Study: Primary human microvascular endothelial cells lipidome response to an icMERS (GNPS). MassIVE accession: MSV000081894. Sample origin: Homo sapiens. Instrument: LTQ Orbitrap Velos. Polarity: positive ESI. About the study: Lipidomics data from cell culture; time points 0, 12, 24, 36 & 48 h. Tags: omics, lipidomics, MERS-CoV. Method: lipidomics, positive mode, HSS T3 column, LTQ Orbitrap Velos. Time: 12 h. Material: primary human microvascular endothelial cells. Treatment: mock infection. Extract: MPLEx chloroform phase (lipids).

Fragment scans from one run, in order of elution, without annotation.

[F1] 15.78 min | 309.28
data = [
    (291.2801, 10000),
    (251.2565, 2406),
    (273.2726, 2119),
    (135.1181, 1381),
    (109.0906, 1354),
    (253.1848, 1196),
    (309.2837, 1195),
    (165.1580, 817),
    (292.2840, 757),
    (263.2332, 750),
    (149.1570, 651),
    (267.3191, 623),
    (277.2484, 607),
    (173.1781, 568)
]

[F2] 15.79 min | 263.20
data = [
    (263.1999, 10000),
    (175.1113, 1394),
    (135.0801, 886),
    (151.0749, 864),
    (179.1064, 701),
    (149.0957, 665),
    (165.0906, 608),
    (245.2258, 595),
    (123.1164, 538),
    (245.1896, 494),
    (189.1268, 455),
    (161.0958, 337),
    (109.1007, 276),
    (207.1375, 230)
]

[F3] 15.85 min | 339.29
data = [
    (321.2748, 10000),
    (283.1532, 2460),
    (303.2867, 1292),
    (293.3452, 893),
    (151.1365, 722),
    (217.2064, 543),
    (275.2362, 492),
    (149.0817, 389),
    (197.2318, 320),
    (285.3515, 312),
    (109.0881, 277),
    (165.1515, 252),
    (193.2019, 234),
    (123.1494, 197)
]

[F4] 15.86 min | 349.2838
data = [
    (331.3792, 10000),
    (291.2359, 1885),
    (313.3381, 1343),
    (149.1695, 1250),
    (191.1770, 1169),
    (125.1502, 721),
    (279.2303, 675),
    (133.1768, 671),
    (265.1948, 630),
    (209.2420, 567),
    (332.3455, 565),
    (119.1378, 557),
    (187.1690, 555),
    (289.2414, 526)
]

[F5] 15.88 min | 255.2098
data = [
    (237.2169, 10000),
    (199.1455, 9829),
    (195.1323, 7471),
    (219.2112, 3176),
    (185.1283, 2196),
    (145.1232, 2144),
    (171.1932, 1876),
    (213.1577, 1843),
    (157.1663, 1095),
    (159.1184, 1027),
    (109.1237, 925),
    (173.1112, 907),
    (227.2064, 881),
    (209.2528, 862)
]

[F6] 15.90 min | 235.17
data = [
    (217.1800, 10000),
    (165.0789, 5259),
    (151.1420, 4849),
    (179.1242, 3992),
    (97.1253, 2023),
    (193.1566, 1935),
    (207.1594, 1676),
    (137.1201, 1667),
    (161.1632, 1298),
    (83.1122, 1168),
    (175.1995, 1100),
    (111.1265, 1078),
    (123.1303, 1023),
    (113.0493, 984)
]

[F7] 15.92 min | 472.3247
data = [
    (427.2597, 10000),
    (315.1323, 6787),
    (455.3316, 6538),
    (454.4749, 1006),
    (343.2041, 907),
    (437.2628, 544),
    (409.2745, 362),
    (428.3744, 314),
    (329.3291, 271),
    (277.2373, 182),
    (316.0534, 169),
    (416.3692, 167),
    (463.5190, 167),
    (453.5393, 166)
]

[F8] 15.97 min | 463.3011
data = [
    (405.2379, 10000),
    (445.3493, 6582),
    (454.6969, 2279),
    (376.2261, 1855),
    (403.3653, 1584),
    (255.1366, 1510),
    (446.2918, 1392),
    (444.4439, 928),
    (427.2325, 822),
    (209.1618, 757),
    (417.2847, 657),
    (407.2148, 455),
    (351.2505, 441),
    (421.3629, 377)
]

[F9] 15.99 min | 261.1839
data = [
    (243.1569, 10000),
    (177.0769, 6665),
    (191.1154, 5488),
    (205.0832, 3645),
    (149.1228, 3464),
    (163.1328, 2517),
    (135.0644, 2148),
    (203.1649, 1860),
    (217.1642, 1691),
    (139.0808, 1148),
    (219.2188, 799),
    (201.2324, 719),
    (233.1202, 689),
    (187.2153, 681)
]

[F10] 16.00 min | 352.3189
data = [
    (335.2936, 10000),
    (95.0850, 3213),
    (109.1008, 2808),
    (352.3237, 2201),
    (123.1165, 2164),
    (317.2832, 1738),
    (142.1587, 1443),
    (137.1321, 1151),
    (141.1271, 959),
    (161.1320, 929),
    (121.1009, 663),
    (195.1738, 640),
    (151.1478, 611),
    (299.2725, 581)
]

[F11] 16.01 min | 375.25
data = [
    (291.1936, 10000),
    (375.2504, 3474),
    (207.1364, 896),
    (318.1805, 850),
    (274.1671, 446),
    (259.1438, 403),
    (332.2324, 386),
    (234.1232, 378),
    (190.1098, 263),
    (315.2285, 168),
    (208.1203, 161),
    (149.0593, 149),
    (317.2220, 119),
    (206.1283, 108)
]

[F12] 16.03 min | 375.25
data = [
    (291.2123, 10000),
    (274.1880, 6523),
    (259.1533, 3005),
    (318.2297, 1951),
    (317.2839, 1531),
    (357.3236, 1243),
    (292.2288, 719),
    (331.2799, 598),
    (358.3357, 536),
    (217.1596, 423),
    (301.1828, 363),
    (319.2690, 339),
    (293.2398, 335),
    (315.2192, 335)
]

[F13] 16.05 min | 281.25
data = [
    (263.2169, 10000),
    (245.1956, 3369),
    (207.1679, 2209),
    (223.1831, 1814),
    (264.2367, 1552),
    (123.1112, 1237),
    (205.1865, 856),
    (225.1816, 844),
    (165.1289, 744),
    (235.2534, 721),
    (109.0722, 717),
    (163.1842, 702),
    (151.0973, 671),
    (239.2692, 614)
]

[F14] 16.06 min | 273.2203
data = [
    (273.2206, 10000),
    (147.1165, 1539),
    (255.2101, 1250),
    (159.1164, 508),
    (217.1582, 471),
    (167.1426, 436),
    (109.1008, 378),
    (199.1476, 365),
    (127.1114, 337),
    (245.2261, 248),
    (215.1788, 220),
    (229.1945, 189),
    (145.1008, 181),
    (191.1428, 174)
]

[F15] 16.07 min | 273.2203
data = [
    (255.2127, 10000),
    (147.1100, 5332),
    (167.1547, 3032),
    (245.2277, 1996),
    (217.1303, 1755),
    (159.1109, 1588),
    (173.1706, 1104),
    (199.1536, 903),
    (127.1139, 686),
    (229.1992, 673),
    (213.1812, 648),
    (215.1467, 586),
    (109.1379, 470),
    (145.1351, 372)
]

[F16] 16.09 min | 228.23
data = [
    (211.1969, 10000),
    (175.2026, 3462),
    (210.2005, 3010),
    (192.2066, 1263),
    (170.1921, 457),
    (166.1870, 419),
    (172.1844, 370),
    (133.1082, 361),
    (97.1257, 359),
    (95.0496, 281),
    (137.0517, 218),
    (115.1219, 200),
    (147.1240, 191),
    (140.1562, 186)
]

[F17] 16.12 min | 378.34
data = [
    (360.2949, 10000),
    (88.1254, 8293),
    (361.3044, 5766),
    (228.2602, 2136),
    (322.3491, 1710),
    (304.2734, 1693),
    (227.2553, 1680),
    (333.3925, 1502),
    (346.3183, 1165),
    (332.2376, 993),
    (303.2672, 899),
    (257.2728, 844),
    (295.2514, 770),
    (294.2717, 765)
]

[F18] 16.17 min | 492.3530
data = [
    (380.2560, 10000),
    (475.2777, 8809),
    (474.3355, 8687),
    (405.2464, 7935),
    (392.8255, 7500),
    (483.8185, 4229),
    (364.2765, 3416),
    (138.0481, 2976),
    (379.3626, 2257),
    (436.2312, 2056),
    (447.2951, 2045),
    (363.3343, 1726),
    (362.2693, 1227),
    (457.3009, 932)
]

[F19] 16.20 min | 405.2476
data = [
    (303.2129, 10000),
    (375.2526, 8315),
    (387.3511, 1323),
    (331.3124, 259),
    (345.3092, 217),
    (251.2043, 187),
    (349.3274, 179),
    (347.3810, 160),
    (388.2929, 154),
    (321.3415, 143),
    (123.0534, 131),
    (304.0587, 120),
    (333.2846, 117),
    (369.3233, 104)
]

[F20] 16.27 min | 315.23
data = [
    (297.2075, 10000),
    (117.0358, 4880),
    (298.2488, 4449),
    (259.1042, 3050),
    (149.1201, 2274),
    (245.2507, 2097),
    (231.1963, 2043),
    (209.1436, 1653),
    (193.1825, 1572),
    (165.1312, 1458),
    (203.1458, 1412),
    (133.1305, 1411),
    (269.2145, 1311),
    (257.2295, 1074)
]

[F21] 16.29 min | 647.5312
data = [
    (535.4673, 10000),
    (508.4682, 6177),
    (600.6204, 2981),
    (629.6208, 1399),
    (526.6069, 826),
    (396.3663, 586),
    (536.5169, 506),
    (140.0895, 467),
    (563.5303, 456),
    (547.3604, 426),
    (630.5544, 416),
    (534.4741, 415),
    (460.5115, 410),
    (548.1479, 343)
]

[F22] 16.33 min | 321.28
data = [
    (303.2441, 10000),
    (321.2804, 3198),
    (209.1454, 2466),
    (263.2898, 1569),
    (149.1489, 1566),
    (265.2323, 1406),
    (275.2650, 1379),
    (285.1771, 1362),
    (237.1766, 1287),
    (123.1012, 1182),
    (151.1163, 977),
    (179.2118, 953),
    (304.2345, 927),
    (195.2420, 875)
]

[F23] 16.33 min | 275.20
data = [
    (275.1996, 10000),
    (191.1062, 1444),
    (149.0593, 452),
    (205.1218, 410),
    (257.1898, 331),
    (257.2279, 253),
    (201.1270, 219),
    (219.1372, 213),
    (135.0804, 204),
    (177.0909, 164),
    (109.1007, 118),
    (111.1166, 105),
    (187.1115, 102),
    (149.1316, 91)
]

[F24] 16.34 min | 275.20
data = [
    (257.1826, 10000),
    (191.1123, 4854),
    (275.2021, 2568),
    (205.1516, 2184),
    (219.1685, 1792),
    (149.1689, 1565),
    (201.1135, 1387),
    (177.1794, 961),
    (135.1742, 751),
    (217.1498, 707),
    (163.1921, 694),
    (151.1433, 690),
    (233.0509, 667),
    (247.2663, 617)
]

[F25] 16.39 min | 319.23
data = [
    (301.2592, 10000),
    (197.1518, 1965),
    (217.1119, 1724),
    (151.0889, 1598),
    (149.0695, 1560),
    (273.2314, 914),
    (179.1833, 674),
    (263.1751, 657),
    (137.1160, 511),
    (191.1566, 501),
    (165.1014, 428),
    (175.2235, 403),
    (135.1505, 379),
    (261.2601, 367)
]

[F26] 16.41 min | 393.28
data = [
    (376.2853, 10000),
    (375.3181, 4246),
    (347.3817, 342),
    (376.9565, 261),
    (337.2453, 257),
    (271.2829, 240),
    (335.2801, 233),
    (263.2923, 210),
    (357.4232, 208),
    (309.2971, 182),
    (281.3241, 137),
    (149.1212, 130),
    (333.3192, 123),
    (262.1891, 115)
]

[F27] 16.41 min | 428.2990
data = [
    (271.1533, 10000),
    (165.0907, 3550),
    (121.0644, 2340),
    (133.0856, 1689),
    (209.1169, 1295),
    (277.2155, 1006),
    (233.1896, 640),
    (177.1115, 565),
    (299.1482, 442),
    (183.1012, 396),
    (147.0803, 330),
    (227.1271, 282),
    (205.1071, 179),
    (109.1006, 166)
]

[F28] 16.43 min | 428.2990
data = [
    (271.1085, 10000),
    (299.1191, 9478),
    (411.3154, 5708),
    (383.2885, 3784),
    (410.3126, 1484),
    (365.3861, 767),
    (393.3529, 580),
    (340.9309, 422),
    (392.2234, 263),
    (382.3245, 249),
    (368.3131, 245),
    (370.4354, 243),
    (205.2089, 179),
    (384.1348, 177)
]

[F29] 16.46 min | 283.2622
data = [
    (265.2276, 10000),
    (247.2806, 5698),
    (123.1082, 1732),
    (227.0734, 1578),
    (99.1226, 1176),
    (151.1667, 1161),
    (141.1083, 1149),
    (137.1280, 1031),
    (177.2203, 778),
    (191.1794, 718),
    (163.1783, 648),
    (95.0951, 620),
    (239.2887, 566),
    (149.1553, 504)
]

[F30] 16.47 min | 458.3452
data = [
    (315.1791, 10000),
    (165.0906, 9307),
    (133.0856, 8359),
    (121.0643, 6968),
    (291.2310, 4546),
    (103.0385, 3733),
    (209.1166, 3594),
    (247.2051, 3174),
    (177.1118, 1421),
    (147.0799, 1353),
    (227.1274, 1008),
    (441.3202, 907),
    (271.1524, 838),
    (277.2148, 501)
]

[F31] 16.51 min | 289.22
data = [
    (271.2251, 10000),
    (233.1133, 2690),
    (191.1309, 1764),
    (219.1561, 1384),
    (205.1394, 1272),
    (243.3015, 1202),
    (231.2035, 1160),
    (215.1840, 1038),
    (261.1876, 966),
    (149.1116, 921),
    (135.0711, 753),
    (177.2062, 712),
    (201.1540, 652),
    (229.2587, 649)
]

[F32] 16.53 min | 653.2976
data = [
    (597.3309, 10000),
    (635.3743, 3506),
    (541.2075, 1594),
    (546.9644, 826),
    (369.2997, 663),
    (598.2497, 621),
    (579.2956, 592),
    (636.4304, 413),
    (581.4118, 389),
    (595.4911, 302),
    (645.0099, 224),
    (542.2007, 217),
    (590.3535, 199),
    (617.7003, 155)
]

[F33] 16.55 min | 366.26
data = [
    (348.2598, 10000),
    (349.2448, 4575),
    (297.1581, 2852),
    (330.3123, 1671),
    (308.2495, 1554),
    (331.2863, 816),
    (334.3293, 769),
    (306.2969, 694),
    (338.3598, 687),
    (320.2150, 665),
    (245.1793, 625),
    (324.3649, 614),
    (303.3130, 546),
    (321.3214, 504)
]

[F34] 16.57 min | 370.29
data = [
    (353.2798, 10000),
    (227.0980, 7236),
    (352.3596, 4500),
    (310.2665, 536),
    (314.2398, 425),
    (315.2392, 342),
    (334.3580, 296),
    (325.3810, 269),
    (335.3800, 221),
    (241.2365, 220),
    (312.3549, 209),
    (355.1734, 178),
    (328.3181, 174),
    (313.3324, 165)
]

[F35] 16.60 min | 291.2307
data = [
    (273.1907, 10000),
    (255.1883, 1442),
    (245.2155, 1309),
    (147.1169, 815),
    (167.1238, 291),
    (195.1342, 277),
    (235.1187, 218),
    (109.0928, 217),
    (153.1526, 210),
    (181.1472, 206),
    (95.0859, 169),
    (209.2264, 154),
    (203.1525, 152),
    (163.1996, 144)
]

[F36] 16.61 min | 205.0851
data = [
    (149.0814, 10000),
    (135.1278, 3740),
    (177.1633, 1478),
    (187.1251, 1375),
    (109.1257, 1328),
    (163.1650, 1256),
    (188.0796, 211),
    (197.1510, 194),
    (159.1013, 161),
    (145.1577, 159),
    (195.0274, 156),
    (133.0702, 116),
    (144.0447, 112)
]

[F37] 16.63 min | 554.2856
data = [
    (227.2002, 10000),
    (413.2675, 9312),
    (255.2314, 4661),
    (91.0537, 3181),
    (93.0694, 2869),
    (131.0852, 2854),
    (119.0852, 2783),
    (105.0695, 2598),
    (117.0695, 2111),
    (103.0385, 1982),
    (145.1009, 1943),
    (95.0850, 1816),
    (107.0851, 1736),
    (133.1008, 1670)
]

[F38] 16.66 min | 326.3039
data = [
    (326.3047, 10000),
    (298.3097, 7661),
    (284.2942, 1406),
    (95.0850, 122),
    (308.2919, 114),
    (97.1007, 113),
    (109.1008, 103),
    (123.1165, 84)
]

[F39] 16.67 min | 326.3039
data = [
    (298.2880, 10000),
    (326.3012, 4927),
    (308.3170, 3542),
    (183.0803, 3145),
    (309.2870, 3098),
    (284.3072, 1230),
    (291.2323, 610),
    (270.1799, 479),
    (290.2283, 331),
    (299.3109, 283),
    (267.2575, 225),
    (281.2908, 211),
    (266.2346, 195),
    (256.2780, 181)
]

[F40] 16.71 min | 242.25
data = [
    (224.1811, 10000),
    (225.1929, 7275),
    (207.0964, 5000),
    (206.2433, 2053),
    (196.1795, 1262),
    (186.2096, 1207),
    (189.1954, 897),
    (200.1747, 698),
    (172.1979, 630),
    (120.9861, 540),
    (201.1768, 489),
    (199.1779, 472),
    (149.1380, 462),
    (197.2422, 416)
]

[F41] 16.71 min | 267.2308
data = [
    (267.2313, 10000),
    (249.2209, 4089),
    (137.1322, 3420),
    (183.1376, 2966),
    (123.1166, 2568),
    (109.1009, 2451),
    (151.1478, 2159),
    (95.0850, 1956),
    (179.1427, 1582),
    (165.1269, 1498),
    (113.0593, 1481),
    (231.2103, 1228),
    (221.2262, 1128),
    (165.1639, 1063)
]

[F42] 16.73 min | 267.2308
data = [
    (249.2397, 10000),
    (183.1223, 1511),
    (221.2026, 1484),
    (165.1386, 1459),
    (231.2302, 1350),
    (151.1488, 1044),
    (123.0882, 1042),
    (137.1106, 897),
    (211.1798, 833),
    (209.1913, 765),
    (109.0916, 668),
    (169.1878, 578),
    (197.1381, 556),
    (179.1138, 529)
]

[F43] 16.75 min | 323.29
data = [
    (305.2693, 10000),
    (287.2484, 1930),
    (123.1166, 1292),
    (267.2019, 1278),
    (265.2487, 1125),
    (277.1901, 626),
    (109.1053, 551),
    (239.1178, 486),
    (263.2527, 477),
    (223.2378, 475),
    (191.1999, 462),
    (253.3004, 440),
    (221.1640, 422),
    (211.1406, 413)
]

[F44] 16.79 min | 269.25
data = [
    (251.2154, 10000),
    (233.1862, 5894),
    (227.1920, 1395),
    (109.0896, 1238),
    (123.0413, 1158),
    (213.1886, 969),
    (137.1647, 892),
    (127.1065, 780),
    (151.1487, 608),
    (237.1881, 573),
    (223.1878, 527),
    (191.2065, 500),
    (177.1961, 482),
    (209.2087, 456)
]

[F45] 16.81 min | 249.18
data = [
    (231.1988, 10000),
    (179.1410, 3235),
    (151.1082, 3054),
    (165.1234, 2961),
    (193.1299, 2242),
    (123.0969, 1721),
    (175.1714, 1674),
    (135.0813, 1622),
    (137.1824, 1602),
    (149.0156, 1593),
    (249.1802, 1146),
    (203.2066, 1061),
    (221.1684, 945),
    (191.2336, 856)
]

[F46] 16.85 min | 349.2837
data = [
    (331.2850, 10000),
    (191.1251, 1676),
    (123.0433, 1620),
    (291.2632, 1492),
    (151.1480, 1180),
    (109.0661, 1105),
    (313.3234, 1096),
    (137.0724, 1077),
    (149.0985, 918),
    (165.1881, 701),
    (95.0822, 685),
    (125.0828, 674),
    (293.2281, 627),
    (111.0877, 596)
]

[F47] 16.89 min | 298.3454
data = [
    (280.2683, 10000),
    (281.2606, 9899),
    (270.2914, 3602),
    (263.2350, 3024),
    (262.2701, 979),
    (245.2198, 696),
    (253.2232, 545),
    (239.2985, 465),
    (256.3004, 348),
    (238.2876, 314),
    (252.3169, 292),
    (137.1470, 242),
    (266.2989, 235),
    (138.0746, 211)
]

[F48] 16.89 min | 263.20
data = [
    (263.2001, 10000),
    (175.1114, 2018),
    (135.0802, 1885),
    (151.0750, 1659),
    (165.0907, 1272),
    (149.0957, 1051),
    (179.1064, 958),
    (123.1166, 957),
    (161.0958, 858),
    (189.1270, 788),
    (245.2260, 688),
    (245.1899, 514),
    (147.0801, 489),
    (178.0941, 439)
]

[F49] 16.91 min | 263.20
data = [
    (245.2135, 10000),
    (175.1234, 2676),
    (149.1277, 1503),
    (123.0973, 1400),
    (179.1039, 1395),
    (263.2021, 1371),
    (135.0332, 1355),
    (189.1409, 1015),
    (163.1649, 987),
    (165.0829, 968),
    (193.2398, 681),
    (207.2154, 677),
    (161.1651, 640),
    (109.1342, 633)
]

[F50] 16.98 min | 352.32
data = [
    (335.2935, 10000),
    (95.0850, 2966),
    (109.1008, 2432),
    (352.3216, 2269),
    (317.2831, 2012),
    (123.1165, 1826),
    (142.1587, 1359),
    (137.1322, 974),
    (307.2986, 946),
    (121.1009, 687),
    (97.1007, 680),
    (151.1476, 593),
    (135.1165, 582),
    (299.2729, 556)
]

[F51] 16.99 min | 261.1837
data = [
    (261.1841, 10000),
    (149.0594, 1284),
    (191.1062, 1022),
    (177.0905, 991),
    (243.1740, 620),
    (205.1220, 399),
    (135.0801, 386),
    (187.1116, 252),
    (201.1269, 252),
    (149.0959, 179),
    (217.1587, 176),
    (233.1525, 173),
    (121.1008, 169),
    (215.1429, 165)
]

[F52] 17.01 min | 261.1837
data = [
    (243.2180, 10000),
    (191.1395, 7788),
    (205.2005, 3374),
    (177.2221, 3362),
    (149.1456, 2991),
    (203.1379, 1803),
    (135.1035, 1714),
    (217.1984, 1674),
    (151.1512, 989),
    (163.1235, 989),
    (233.2523, 903),
    (215.1959, 852),
    (123.1267, 688),
    (187.1725, 673)
]

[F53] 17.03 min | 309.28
data = [
    (291.2780, 10000),
    (251.2156, 3035),
    (273.2600, 2410),
    (109.1342, 1519),
    (151.1668, 1318),
    (309.2839, 1154),
    (253.2134, 934),
    (292.2563, 736),
    (277.3345, 701),
    (149.1616, 632),
    (177.1927, 565),
    (267.2773, 526),
    (137.1393, 511),
    (167.1436, 486)
]

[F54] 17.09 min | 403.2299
data = [
    (329.1130, 10000),
    (385.3353, 1957),
    (361.2141, 1154),
    (347.1911, 1024),
    (386.2480, 585),
    (273.0450, 536),
    (277.2726, 327),
    (357.2406, 318),
    (360.3035, 284),
    (269.1627, 278),
    (327.7177, 266),
    (345.1984, 250),
    (343.3069, 196),
    (367.3610, 193)
]

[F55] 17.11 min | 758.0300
data = [
    (740.6316, 10000),
    (340.0237, 2976),
    (722.5184, 2712),
    (646.6064, 2236),
    (741.6747, 1942),
    (281.2881, 1774),
    (739.6436, 1763),
    (255.2582, 1327),
    (503.1576, 1038),
    (645.7274, 869),
    (698.6086, 687),
    (712.5978, 675),
    (669.3854, 669),
    (723.4955, 651)
]

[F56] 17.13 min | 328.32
data = [
    (310.2961, 10000),
    (311.2126, 3638),
    (300.2811, 599),
    (272.1833, 345),
    (268.2412, 331),
    (253.0323, 324),
    (292.3093, 318),
    (251.1171, 215),
    (282.2365, 213),
    (267.2997, 195),
    (293.1779, 194),
    (283.3211, 189),
    (258.2285, 184),
    (185.1567, 173)
]

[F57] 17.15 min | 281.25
data = [
    (263.2286, 10000),
    (245.2101, 2881),
    (264.2544, 2091),
    (207.1255, 1989),
    (223.1782, 1476),
    (235.2277, 1298),
    (151.1605, 1194),
    (246.2624, 1034),
    (225.1831, 908),
    (137.1369, 897),
    (205.0755, 829),
    (179.2316, 721),
    (155.1440, 714),
    (197.1477, 694)
]

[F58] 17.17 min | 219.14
data = [
    (201.1699, 10000),
    (149.1002, 6689),
    (135.1569, 6348),
    (163.1205, 4243),
    (173.1584, 907),
    (131.1578, 883),
    (119.1001, 678),
    (161.2050, 596),
    (202.0976, 546),
    (136.9902, 506),
    (159.1673, 378),
    (107.1123, 295),
    (151.0842, 276),
    (141.1716, 182)
]

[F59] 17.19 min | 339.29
data = [
    (321.2687, 10000),
    (283.1151, 3394),
    (293.2259, 2164),
    (303.2418, 899),
    (217.1452, 753),
    (281.2205, 505),
    (140.1670, 492),
    (322.2215, 466),
    (265.3133, 445),
    (279.2758, 334),
    (165.1461, 318),
    (189.0652, 288),
    (155.0805, 284),
    (304.1893, 268)
]

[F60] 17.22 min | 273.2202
data = [
    (273.2206, 10000),
    (147.1165, 1644),
    (255.2101, 1401),
    (217.1583, 520),
    (159.1164, 513),
    (167.1425, 482),
    (199.1479, 403),
    (109.1008, 330),
    (127.1114, 311),
    (245.2259, 301),
    (149.1320, 230),
    (145.1008, 193),
    (215.1791, 182),
    (229.1942, 181)
]

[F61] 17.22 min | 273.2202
data = [
    (255.2263, 10000),
    (147.1249, 4968),
    (167.1728, 4019),
    (245.2206, 2068),
    (217.1595, 1663),
    (159.1183, 1569),
    (173.1328, 943),
    (199.2070, 915),
    (229.2637, 727),
    (149.0948, 648),
    (213.2211, 561),
    (231.1773, 474),
    (109.1092, 468),
    (227.1669, 452)
]

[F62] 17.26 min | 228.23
data = [
    (211.1872, 10000),
    (193.1879, 8745),
    (175.2225, 3030),
    (210.2104, 3020),
    (166.1887, 556),
    (192.2387, 508),
    (170.0755, 325),
    (200.2481, 317),
    (134.1219, 263),
    (169.1289, 258),
    (151.1917, 230),
    (60.0539, 186),
    (147.1656, 181),
    (115.1494, 167)
]

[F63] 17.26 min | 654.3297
data = [
    (543.1898, 10000),
    (369.1812, 7544),
    (313.1194, 6958),
    (599.2490, 4536),
    (181.0255, 4526),
    (487.1266, 2964),
    (283.1081, 2332),
    (227.0471, 1403),
    (331.1281, 906),
    (611.3241, 903),
    (526.3602, 828),
    (175.0143, 800),
    (257.0581, 727),
    (582.2411, 635)
]

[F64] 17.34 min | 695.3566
data = [
    (686.4815, 10000),
    (687.1318, 8672),
    (677.8134, 7827),
    (678.6863, 4116),
    (309.3146, 1699),
    (634.1943, 1647),
    (635.3746, 1632),
    (665.2648, 1486),
    (281.2730, 1425),
    (636.5291, 1180),
    (684.1815, 1105),
    (649.5547, 1042),
    (283.3475, 1022),
    (563.3266, 972)
]

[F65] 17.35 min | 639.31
data = [
    (583.2480, 10000),
    (527.1858, 3088),
    (369.1815, 2854),
    (611.3248, 2537),
    (639.3126, 2383),
    (582.2444, 2196),
    (526.1826, 1355),
    (394.0886, 833),
    (395.0909, 668),
    (433.1529, 633),
    (181.0257, 450),
    (151.0154, 442),
    (393.0854, 409),
    (377.0901, 406)
]

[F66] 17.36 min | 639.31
data = [
    (583.2552, 10000),
    (611.3472, 3708),
    (582.4022, 2456),
    (527.2178, 403),
    (369.1660, 361),
    (622.3671, 302),
    (621.2933, 246),
    (501.4095, 207),
    (583.9650, 175),
    (526.2011, 148),
    (581.3494, 146),
    (433.1368, 112)
]

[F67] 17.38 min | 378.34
data = [
    (360.3186, 10000),
    (361.2950, 5220),
    (363.2811, 1367),
    (320.3962, 977),
    (123.1602, 971),
    (248.2363, 971),
    (115.0700, 956),
    (343.3623, 921),
    (322.0150, 846),
    (346.3002, 803),
    (113.1418, 742),
    (305.2481, 711),
    (273.3161, 702),
    (233.0461, 652)
]

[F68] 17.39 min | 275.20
data = [
    (257.2458, 10000),
    (191.1857, 2847),
    (205.1575, 2583),
    (149.1713, 1869),
    (219.1069, 1515),
    (201.1616, 875),
    (135.0703, 851),
    (107.0930, 823),
    (151.1377, 756),
    (163.1339, 732),
    (217.2610, 720),
    (258.2119, 681),
    (247.3115, 618),
    (233.2043, 595)
]

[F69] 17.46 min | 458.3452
data = [
    (315.1790, 10000),
    (133.0855, 8232),
    (165.0905, 8120),
    (121.0643, 6484),
    (291.2311, 4473),
    (209.1166, 3721),
    (247.2049, 2988),
    (177.1113, 1335),
    (147.0799, 1141),
    (227.1271, 1029),
    (441.3201, 687),
    (271.1523, 641),
    (103.0383, 372),
    (135.0799, 325)
]

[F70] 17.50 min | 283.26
data = [
    (265.2644, 10000),
    (247.2586, 4626),
    (123.1283, 1531),
    (137.1452, 1346),
    (227.1255, 756),
    (165.1840, 684),
    (191.1628, 620),
    (95.1132, 618),
    (163.1641, 583),
    (109.0832, 580),
    (141.1804, 556),
    (149.1745, 533),
    (111.1155, 511),
    (135.1732, 406)
]

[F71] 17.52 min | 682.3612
data = [
    (255.2313, 10000),
    (581.2407, 7656),
    (525.1786, 3037),
    (393.0853, 1439),
    (637.3030, 969),
    (337.0230, 643),
    (469.1165, 513),
    (133.0855, 227),
    (111.0436, 212),
    (99.0437, 210),
    (155.0693, 152),
    (239.0457, 145),
    (184.0729, 144),
    (283.2620, 119)
]

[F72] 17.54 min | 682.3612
data = [
    (637.3737, 10000),
    (665.5259, 8643),
    (255.1969, 1346),
    (664.6673, 718),
    (674.1373, 323),
    (497.3336, 238),
    (626.2597, 238),
    (581.3026, 197),
    (673.5036, 182),
    (647.5952, 170),
    (638.4154, 103)
]

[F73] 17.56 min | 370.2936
data = [
    (353.2767, 10000),
    (227.1092, 7842),
    (352.3341, 5405),
    (310.2899, 638),
    (314.2144, 483),
    (325.2667, 251),
    (315.2798, 244),
    (335.3956, 227),
    (248.1306, 215),
    (328.3198, 211),
    (324.3455, 189),
    (241.1708, 176),
    (309.2662, 169),
    (313.1783, 151)
]

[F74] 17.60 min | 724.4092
data = [
    (255.2026, 10000),
    (716.1650, 5869),
    (707.5546, 4121),
    (706.4685, 3572),
    (689.4274, 1915),
    (672.0345, 1476),
    (256.2726, 1465),
    (694.4739, 1350),
    (661.4982, 1201),
    (171.1375, 873),
    (539.4056, 793),
    (605.6381, 762),
    (688.5705, 603),
    (695.1690, 580)
]

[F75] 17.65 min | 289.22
data = [
    (271.1954, 10000),
    (232.9404, 3545),
    (191.1637, 3015),
    (205.1196, 1626),
    (176.9536, 1603),
    (243.1971, 1550),
    (219.1501, 1483),
    (149.0757, 994),
    (215.1596, 801),
    (261.2259, 785),
    (163.1264, 718),
    (231.1134, 693),
    (135.1127, 655),
    (229.2846, 625)
]

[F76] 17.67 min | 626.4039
data = [
    (609.3726, 10000),
    (341.1762, 4082),
    (553.2419, 1969),
    (608.6862, 1262),
    (285.1324, 319),
    (607.8439, 234),
    (309.1829, 194),
    (255.2335, 174),
    (610.1982, 116)
]

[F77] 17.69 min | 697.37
data = [
    (639.4195, 10000),
    (591.1675, 3904),
    (565.4252, 2192),
    (637.3943, 1869),
    (679.7934, 1810),
    (680.5233, 1772),
    (323.3829, 1565),
    (638.3378, 774),
    (599.5814, 704),
    (339.9863, 606),
    (679.0276, 586),
    (651.1047, 465),
    (688.5087, 406),
    (669.4768, 403)
]

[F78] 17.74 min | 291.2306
data = [
    (273.1941, 10000),
    (255.2247, 1466),
    (245.2213, 1384),
    (147.1252, 822),
    (273.8463, 416),
    (167.1292, 322),
    (195.1543, 276),
    (235.2351, 264),
    (209.1263, 222),
    (109.0923, 197),
    (95.1153, 191),
    (203.1901, 177),
    (153.1051, 175),
    (181.1375, 163)
]

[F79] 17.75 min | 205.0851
data = [
    (149.0577, 10000),
    (135.1340, 3525),
    (187.2186, 1936),
    (121.1550, 1635),
    (202.0024, 306),
    (137.1419, 218),
    (147.1533, 199),
    (85.0784, 138),
    (149.9440, 133),
    (161.1547, 106)
]

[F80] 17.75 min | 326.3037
data = [
    (326.3045, 10000),
    (298.3094, 8232),
    (284.2940, 1678),
    (308.2923, 106),
    (95.0850, 99),
    (109.1008, 88),
    (111.1166, 82)
]

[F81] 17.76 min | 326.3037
data = [
    (298.3198, 10000),
    (183.0864, 2308),
    (308.2965, 2225),
    (309.2819, 2017),
    (284.2421, 1436),
    (291.3563, 611),
    (228.2345, 289),
    (290.2343, 264),
    (270.1614, 261),
    (154.1538, 157),
    (273.2822, 110),
    (280.2091, 108)
]

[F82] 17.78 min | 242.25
data = [
    (224.2227, 10000),
    (242.2523, 6064),
    (225.1662, 3945),
    (207.1589, 2583),
    (206.1772, 1257),
    (144.1324, 1111),
    (189.2322, 1106),
    (172.1720, 720),
    (201.2448, 592),
    (130.1738, 433),
    (214.2199, 385),
    (184.1696, 365),
    (136.1581, 261),
    (112.1214, 195)
]

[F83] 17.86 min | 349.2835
data = [
    (331.2925, 10000),
    (109.1168, 1831),
    (191.1365, 1583),
    (149.0791, 1466),
    (123.1570, 1414),
    (291.3440, 1335),
    (313.3419, 1194),
    (137.1661, 1136),
    (125.1365, 1020),
    (97.0828, 890),
    (119.1211, 795),
    (253.2823, 776),
    (235.2850, 760),
    (111.0843, 672)
]

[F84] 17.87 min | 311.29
data = [
    (151.1747, 10000),
    (275.2867, 8594),
    (293.2778, 7422),
    (109.1490, 4807),
    (165.1987, 4556),
    (191.2112, 3342),
    (123.1413, 3289),
    (137.1579, 2659),
    (179.2014, 2299),
    (233.2443, 2043),
    (205.2466, 1670),
    (127.1327, 1614),
    (111.0974, 1359),
    (149.1693, 1284)
]

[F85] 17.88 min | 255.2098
data = [
    (237.2254, 10000),
    (199.1857, 9614),
    (195.1434, 4302),
    (219.2674, 2700),
    (185.1528, 2427),
    (213.1934, 2393),
    (145.1085, 1831),
    (157.2016, 1434),
    (159.1890, 966),
    (131.1232, 947),
    (109.1460, 790),
    (227.2797, 746),
    (143.0948, 601),
    (209.1964, 582)
]

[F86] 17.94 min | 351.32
data = [
    (333.3310, 10000),
    (315.3158, 1863),
    (151.1178, 1635),
    (191.1760, 1383),
    (123.0878, 668),
    (334.3830, 504),
    (205.1949, 491),
    (149.1830, 455),
    (95.1226, 424),
    (177.1636, 418),
    (229.1866, 416),
    (137.1598, 408),
    (193.1879, 403),
    (305.2404, 375)
]

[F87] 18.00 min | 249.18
data = [
    (231.1957, 10000),
    (165.1339, 3264),
    (175.1315, 2908),
    (193.1493, 2690),
    (123.1396, 2391),
    (179.2049, 2305),
    (135.1298, 2139),
    (151.0824, 1975),
    (163.1547, 1652),
    (161.1566, 1603),
    (191.2388, 1345),
    (149.0991, 1010),
    (137.1119, 957),
    (221.1979, 732)
]

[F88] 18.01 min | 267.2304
data = [
    (267.2308, 10000),
    (137.1321, 8555),
    (109.1007, 7529),
    (95.0849, 6533),
    (123.1164, 6089),
    (249.2207, 5698),
    (151.1477, 4868),
    (113.0592, 4673),
    (183.1374, 4316),
    (179.1426, 3164),
    (165.1270, 3147),
    (137.0957, 2347),
    (97.1007, 2286),
    (165.1633, 2109)
]

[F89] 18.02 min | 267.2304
data = [
    (249.2567, 10000),
    (183.1752, 1783),
    (221.2182, 1637),
    (165.1573, 1448),
    (231.2347, 1256),
    (123.1360, 1052),
    (151.1490, 982),
    (137.1811, 906),
    (211.1450, 745),
    (109.1129, 622),
    (169.1360, 572),
    (193.2091, 523),
    (95.1217, 503),
    (141.0843, 455)
]

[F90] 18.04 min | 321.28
data = [
    (303.2472, 10000),
    (209.1391, 3604),
    (304.1753, 1298),
    (149.1270, 1268),
    (263.2608, 1252),
    (265.2940, 1198),
    (237.1326, 940),
    (285.1994, 889),
    (109.1495, 861),
    (179.1422, 804),
    (275.2592, 778),
    (195.1896, 749),
    (165.1254, 698),
    (163.1442, 658)
]

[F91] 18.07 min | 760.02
data = [
    (743.5762, 10000),
    (752.1675, 5615),
    (730.3043, 4636),
    (309.2993, 4028),
    (742.6802, 2913),
    (547.4574, 1702),
    (184.0699, 1667),
    (227.2209, 1600),
    (751.2797, 1519),
    (647.6340, 1281),
    (675.4700, 1281),
    (340.0568, 960),
    (593.5363, 872),
    (648.5936, 855)
]
